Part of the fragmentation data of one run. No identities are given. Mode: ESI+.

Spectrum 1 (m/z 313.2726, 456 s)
#Peak m/z,height
313.2771,999
149.0236,222
91.0603,165
71.0903,38

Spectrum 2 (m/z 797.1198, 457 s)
#Peak m/z,height
184.0739,999
185.0784,230
186.0785,180
737.5490,38
184.0954,38

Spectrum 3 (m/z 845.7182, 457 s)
#Peak m/z,height
787.6692,999
845.7151,376
184.0737,293
769.6448,29

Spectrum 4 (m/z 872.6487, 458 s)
#Peak m/z,height
872.6579,999
814.6849,802
184.0744,326
813.6821,105
86.0985,56
813.5619,39
185.0778,36
801.6872,34
198.0875,22
869.9498,22

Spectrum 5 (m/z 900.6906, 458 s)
#Peak m/z,height
900.6821,999
184.0739,189
602.3751,22
897.8140,20
86.0992,17
841.6473,11
237.0902,10
185.0767,9

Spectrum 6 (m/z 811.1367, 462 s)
#Peak m/z,height
751.5858,999
627.5892,882
184.0750,409
750.5719,205
751.5626,103
752.5983,68

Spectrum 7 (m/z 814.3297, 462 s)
#Peak m/z,height
184.0739,999
125.0013,56
185.0760,53
796.6740,43
795.6708,42
811.0918,31
86.0974,28
814.3206,21

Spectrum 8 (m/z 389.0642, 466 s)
#Peak m/z,height
195.0367,999
116.9691,414
371.0551,163
134.9794,53
389.0662,46
152.9913,30

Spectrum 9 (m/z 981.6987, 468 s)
#Peak m/z,height
787.6661,999
981.7042,267
184.0737,188
787.5993,92
921.6217,54
813.6907,46
851.7002,35
851.6718,30
792.5494,22
899.6722,22
786.6066,21
921.6562,21

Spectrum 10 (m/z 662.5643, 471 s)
#Peak m/z,height
627.5331,999
662.5719,971
339.2898,803
645.5419,727
363.2873,538
289.2579,239
365.3062,141
644.5876,122
271.2392,120
265.2494,105
339.3244,96
337.2734,81
627.5051,40
173.1293,38
313.2742,34
262.2530,31
337.2956,30
81.0705,28

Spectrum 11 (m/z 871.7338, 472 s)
#Peak m/z,height
813.6817,999
184.0730,281
871.7253,168
812.5552,28
813.6136,24

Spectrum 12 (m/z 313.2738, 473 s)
#Peak m/z,height
313.2715,999
149.0229,129
95.0869,113
91.0564,103
71.0858,54
81.0743,53
57.0771,47
253.2165,37
91.0683,22
137.1303,18
109.1066,8
55.0576,6

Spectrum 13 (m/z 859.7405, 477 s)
#Peak m/z,height
801.6817,999
184.0735,284
313.2744,49
339.2907,43
577.5209,28

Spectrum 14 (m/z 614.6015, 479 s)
#Peak m/z,height
579.5251,999
314.2783,252
340.2924,249
341.2964,177
315.2808,172
339.2902,129
313.2740,124
597.5343,72
578.5194,35
577.5156,24

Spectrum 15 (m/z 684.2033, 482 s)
#Peak m/z,height
684.2022,999
429.0886,318
341.0174,216
355.0703,145
221.0856,49
281.0518,39
266.9980,34
207.0316,32
147.0655,21
295.1064,20
400.9863,20
359.0302,17
489.0515,15
415.0392,10
475.0068,9
563.0699,9
324.9871,9
682.0344,8

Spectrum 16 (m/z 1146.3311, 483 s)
#Peak m/z,height
1146.3270,999
1111.2892,182
355.0717,160
371.1028,125
429.0875,117
445.1239,78
519.1370,66
503.1106,53
281.0517,52
341.0132,31
341.0303,26
429.1117,25
371.1328,20
835.6705,20
221.0838,18
1142.6730,18
1111.3528,17
741.2009,14

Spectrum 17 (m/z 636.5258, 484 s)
#Peak m/z,height
618.6155,999
264.2686,505
618.6387,373
339.2946,247
282.2804,189
600.6149,158
636.5268,135
337.2709,118
601.5027,79
59.0692,54
601.5632,39

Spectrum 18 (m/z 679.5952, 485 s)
#Peak m/z,height
679.5887,999
59.0643,913
644.5434,469
251.2471,61
293.2093,59
264.2727,56
185.0985,47

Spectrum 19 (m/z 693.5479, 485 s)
#Peak m/z,height
693.5389,999
596.2367,14

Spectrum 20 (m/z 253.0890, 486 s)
#Peak m/z,height
195.0366,999
116.9685,870
59.0648,407
253.0889,82
134.9788,66
114.9545,48
152.9912,46
88.9381,23

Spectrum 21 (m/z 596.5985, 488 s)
#Peak m/z,height
578.5875,999
596.5919,920
578.6228,105
302.3053,25

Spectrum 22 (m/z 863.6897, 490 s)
#Peak m/z,height
863.6936,999
804.6211,217
680.6345,171
778.6059,25
184.0718,17
837.6931,15
638.6351,10
694.6285,8
86.0950,6

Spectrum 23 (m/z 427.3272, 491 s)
#Peak m/z,height
427.3285,999
418.3281,361
162.9469,307
264.2708,150
184.0705,134
118.9333,101
418.3466,50
136.9338,29
55.0582,18

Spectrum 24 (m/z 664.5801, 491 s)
#Peak m/z,height
629.5505,999
646.6103,394
664.5833,353
647.5643,299
365.3034,252
337.2719,248
339.2903,244
367.3181,226
608.3975,221
264.2728,203
552.3312,128
646.5554,69
628.6077,68
339.3106,50
339.2794,50
337.3033,50
646.6504,46
252.2724,43

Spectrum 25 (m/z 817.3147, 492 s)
#Peak m/z,height
184.0743,999
185.0783,179
798.7008,70
125.0002,68
814.1141,27
814.1802,25
815.1504,20

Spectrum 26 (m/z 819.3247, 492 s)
#Peak m/z,height
184.0735,999
817.6984,447
185.0779,422
186.0773,309
815.7322,223
816.7164,168
815.6948,112

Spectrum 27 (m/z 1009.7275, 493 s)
#Peak m/z,height
815.6979,999
1009.7288,232
184.0736,125

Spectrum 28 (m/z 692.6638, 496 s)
#Peak m/z,height
692.6617,999
59.0640,116
59.0729,65
616.6050,37
674.6502,28
657.5727,22
543.3217,10
58.8920,7
634.6101,5

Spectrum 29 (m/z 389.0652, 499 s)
#Peak m/z,height
195.0365,999
116.9688,341
371.0546,170
389.0647,54
134.9784,52
152.9893,25

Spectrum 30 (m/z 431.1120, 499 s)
#Peak m/z,height
237.0822,999
195.0359,688
116.9691,211
431.1120,63
134.9785,36

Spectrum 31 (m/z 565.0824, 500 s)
#Peak m/z,height
371.0543,999
195.0358,246
329.0064,144
565.0825,76
310.9971,50
353.0450,45
268.9516,31
116.9684,26

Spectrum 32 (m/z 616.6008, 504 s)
#Peak m/z,height
616.5959,999
581.5450,322
262.2550,246
250.2544,60
313.2759,51
279.1846,43
264.2717,41
195.0324,18

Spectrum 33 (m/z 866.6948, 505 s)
#Peak m/z,height
866.6991,999
672.6181,248
668.6292,192
792.6224,157
851.6960,108
671.6149,95
184.0735,82
807.6290,71
807.5848,34
683.5884,25
217.0223,16
851.6624,14
792.6740,9
671.6434,8

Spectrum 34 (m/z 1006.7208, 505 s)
#Peak m/z,height
1006.7266,999
195.0373,206
812.6273,182
812.6115,151
627.5332,133
599.4974,130
812.6598,121
946.6373,65
926.7095,65
867.6162,63
282.2789,54
867.6370,31

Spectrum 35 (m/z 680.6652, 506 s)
#Peak m/z,height
680.6675,999
59.0655,155
670.6072,127
604.6014,55
662.6404,32
663.4519,29
264.2696,27
604.6253,22
663.4752,13
652.6004,12
184.0694,9
663.4313,9
622.6201,9
607.3857,8
369.3518,7

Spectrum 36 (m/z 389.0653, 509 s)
#Peak m/z,height
195.0366,999
116.9690,331
371.0551,165
389.0640,55
134.9787,47
152.9895,26

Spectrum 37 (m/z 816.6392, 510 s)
#Peak m/z,height
184.0730,999
195.0361,894
816.6389,564
185.0761,129
116.9696,53
495.4028,42
798.6830,33
814.1212,24
604.5920,22
675.6223,22

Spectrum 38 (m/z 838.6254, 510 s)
#Peak m/z,height
644.5948,999
838.6234,720
779.6130,199
655.6125,86
217.0199,71
761.5032,34
184.0740,27
642.5560,24
654.6102,21

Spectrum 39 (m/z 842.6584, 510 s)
#Peak m/z,height
195.0358,999
184.0749,226
116.9680,84
838.6599,53
784.5980,38
670.6022,35
644.5879,35
648.4551,23
217.0173,20

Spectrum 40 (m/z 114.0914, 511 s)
#Peak m/z,height
114.0931,999
55.0641,113
55.0315,113
69.0732,63
79.0571,34

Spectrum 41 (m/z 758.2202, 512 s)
#Peak m/z,height
758.2210,999
281.0511,182
503.1074,145
429.0879,109
341.0180,82
355.0700,59
415.0359,57
221.0849,38
147.0657,18
207.0334,16
326.9661,13
295.1046,10
266.9982,9
755.8020,8
299.0630,8
474.9994,7
741.1865,6
359.0270,6

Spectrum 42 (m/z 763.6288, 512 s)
#Peak m/z,height
763.6215,999
184.0738,106
415.0466,104
341.0221,89
281.0521,63
745.6364,59
59.0664,58
221.0795,48
746.5206,44
186.0797,29
283.0503,27
433.0859,22
185.0728,15
184.0935,15
703.5667,14
285.0402,9

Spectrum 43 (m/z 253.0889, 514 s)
#Peak m/z,height
195.0363,999
116.9689,763
59.0645,421
253.0892,100
134.9795,55
114.9528,30
152.9897,29
88.9382,26

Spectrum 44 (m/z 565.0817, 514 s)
#Peak m/z,height
371.0551,999
195.0363,256
329.0070,151
565.0825,76
310.9957,65
268.9506,40
116.9694,33
353.0447,28

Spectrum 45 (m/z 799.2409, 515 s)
#Peak m/z,height
411.0464,999
217.0174,624
605.0745,312
587.0560,203
781.0801,88
393.0354,36
799.2371,27

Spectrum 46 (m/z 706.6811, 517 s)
#Peak m/z,height
706.6823,999
59.0641,140
671.5474,56
690.6230,53
333.2808,42
689.5988,32
339.2929,31
648.6309,23
385.3571,22
612.6102,20
630.6059,15
629.5383,15
689.5693,13
262.2530,13
671.5773,10
280.2616,10

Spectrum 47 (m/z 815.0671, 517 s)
#Peak m/z,height
603.0291,999
621.0388,931
427.0108,713
797.0568,705
815.0670,479
324.9100,96
184.0730,55
445.0216,42
500.9271,33
184.0816,20

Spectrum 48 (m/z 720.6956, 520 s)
#Peak m/z,height
720.6942,999
579.5347,301
59.0647,99
660.6306,64
184.0732,46
644.6255,45
579.5657,39
235.2559,22
59.0844,19
296.2921,18
526.5070,16
95.0818,7

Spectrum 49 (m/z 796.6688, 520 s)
#Peak m/z,height
523.3988,999
530.4300,656
497.3854,602
184.0744,423
577.5171,383
558.4586,314
540.4531,184
512.4225,160
558.4768,153
794.1194,135
747.6089,129
747.6355,85
736.5873,84
747.4655,79
578.5195,78
745.5101,75
763.5229,69
737.5139,59

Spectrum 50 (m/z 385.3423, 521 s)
#Peak m/z,height
385.3401,999
367.3336,226
161.1335,140
177.1718,98
203.1820,39
189.1525,25
59.0644,14

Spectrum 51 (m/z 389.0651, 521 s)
#Peak m/z,height
195.0366,999
116.9688,332
371.0542,172
389.0645,56
134.9787,45
152.9900,23
329.0088,21

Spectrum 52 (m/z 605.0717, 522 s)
#Peak m/z,height
217.0175,999
411.0439,844
587.0515,234
605.0662,162
429.0398,22

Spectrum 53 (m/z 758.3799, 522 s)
#Peak m/z,height
758.3799,999
184.0723,191
281.0438,53
221.0817,22
207.0524,5

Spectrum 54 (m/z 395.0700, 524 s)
#Peak m/z,height
201.0444,999
395.0754,531
140.9866,116
261.1003,56
98.9402,44
159.0002,36
335.0516,32

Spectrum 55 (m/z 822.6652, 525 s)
#Peak m/z,height
603.5368,999
521.3786,891
523.3994,812
763.5829,644
184.0735,585
642.6478,563
292.2996,561
525.4296,404
525.4108,373
639.5770,274
773.6207,226
628.6244,204
264.2650,185
503.4165,146
222.0537,145
786.5690,137
603.5128,133
523.4274,124

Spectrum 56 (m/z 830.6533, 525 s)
#Peak m/z,height
184.0733,999
195.0365,504
771.4903,154
647.4995,79
812.6912,62
116.9685,53
828.0339,39
772.5735,30
185.0852,25
723.3481,24
812.5425,23
770.5771,23

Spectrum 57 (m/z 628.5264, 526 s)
#Peak m/z,height
369.3507,999
195.0364,269
369.3783,103
355.0724,65
67.0534,29
147.1187,22

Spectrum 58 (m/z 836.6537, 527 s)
#Peak m/z,height
836.6461,999
642.6152,313
361.2732,86
476.3905,62
777.6086,61
653.6018,57
217.0199,49
184.0723,38
776.5687,26
725.5502,21
777.5390,19
642.6512,19
695.6215,14
695.6403,13
776.4203,13
818.6221,10
793.6075,10
776.6071,10

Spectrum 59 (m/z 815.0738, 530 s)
#Peak m/z,height
603.0279,999
621.0377,927
797.0604,708
427.0124,597
815.0643,454
232.9843,52
324.9073,46
184.0724,37
340.9027,36
445.0327,34
411.0561,26

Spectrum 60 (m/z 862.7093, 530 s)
#Peak m/z,height
862.7099,999
668.6443,68
804.5424,27
844.5524,23
601.5166,23
802.4967,23
780.5430,22
184.0717,19
532.2239,19
826.6702,15
565.4471,13
803.6520,11
802.5367,11
799.5982,11
715.4771,11
859.9516,8
673.6470,7

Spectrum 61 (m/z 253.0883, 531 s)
#Peak m/z,height
195.0366,999
116.9689,891
59.0646,406
253.0901,86
134.9790,70
114.9531,36
152.9890,29
88.9388,28

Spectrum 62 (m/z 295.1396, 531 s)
#Peak m/z,height
195.0357,999
237.0824,956
116.9685,677
295.1364,164
134.9798,73
152.9907,31
277.2257,25
253.1737,24
59.0621,23
199.0309,21

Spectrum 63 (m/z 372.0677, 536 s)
#Peak m/z,height
196.0408,999
195.0370,838
116.9682,755
330.0107,499
184.8597,261
311.9946,194
134.9798,128
117.9799,119
328.9986,100
192.8998,38
117.9707,30

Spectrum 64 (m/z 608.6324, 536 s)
#Peak m/z,height
608.6335,999
590.6204,376
268.2995,301
340.3615,120
286.3115,59
590.6791,20
240.2655,19
97.1048,16
254.2814,13
67.0604,9

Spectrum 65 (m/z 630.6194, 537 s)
#Peak m/z,height
630.6124,999
612.6045,59
280.3027,53
281.2967,40
264.2727,38

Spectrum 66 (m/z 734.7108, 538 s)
#Peak m/z,height
184.0747,999
734.7192,938
435.3464,601
437.3623,457
717.5988,319
601.5142,219
601.5289,146
573.4897,143
463.3804,128
437.3784,125
124.9999,67
439.3742,42

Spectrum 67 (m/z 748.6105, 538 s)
#Peak m/z,height
748.6107,999
432.3493,253
184.0793,95
450.3795,14

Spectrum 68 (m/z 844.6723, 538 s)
#Peak m/z,height
195.0360,999
184.0732,127
786.5972,108
116.9673,66
632.6319,45
842.0031,30
827.7074,25

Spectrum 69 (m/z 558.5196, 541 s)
#Peak m/z,height
558.5228,999
165.0923,271
130.1612,171
179.1102,92
205.1243,49
71.0870,29

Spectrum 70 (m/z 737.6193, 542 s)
#Peak m/z,height
737.6100,999
702.5724,212
579.5319,124
432.2830,73
684.5549,71
431.2815,61
180.0052,45
720.5858,42
179.0026,39
434.2772,28
59.0723,16
59.0627,14

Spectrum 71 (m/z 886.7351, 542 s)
#Peak m/z,height
886.7413,999
589.4825,285
599.5043,114
869.7375,68
615.4973,67
184.0740,64
573.4961,49
587.4607,47
549.4867,33
851.7075,24
804.5497,22
591.4899,22
577.5195,19
591.5153,13
589.5338,13
588.4793,10
869.7642,9
821.4523,9

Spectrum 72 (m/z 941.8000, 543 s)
#Peak m/z,height
941.7935,999
184.0737,142
685.5595,35
938.7382,20
906.7585,12
502.4987,12
686.6456,10
938.8851,8

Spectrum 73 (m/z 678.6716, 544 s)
#Peak m/z,height
678.6653,999
660.6606,798
580.5565,199
660.6985,125
580.5322,117
642.6525,74
312.3253,52
264.2708,47

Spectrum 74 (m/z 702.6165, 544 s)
#Peak m/z,height
702.6156,999
184.0712,45
369.3469,7

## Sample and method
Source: Homo sapiens
Study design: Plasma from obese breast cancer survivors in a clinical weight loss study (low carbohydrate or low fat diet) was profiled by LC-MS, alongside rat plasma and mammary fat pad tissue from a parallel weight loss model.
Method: QTOF positive mode
Material: plasma
Data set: Metabolomics Workbench ST000661 - GNPS - CHOICE clinical weight loss study
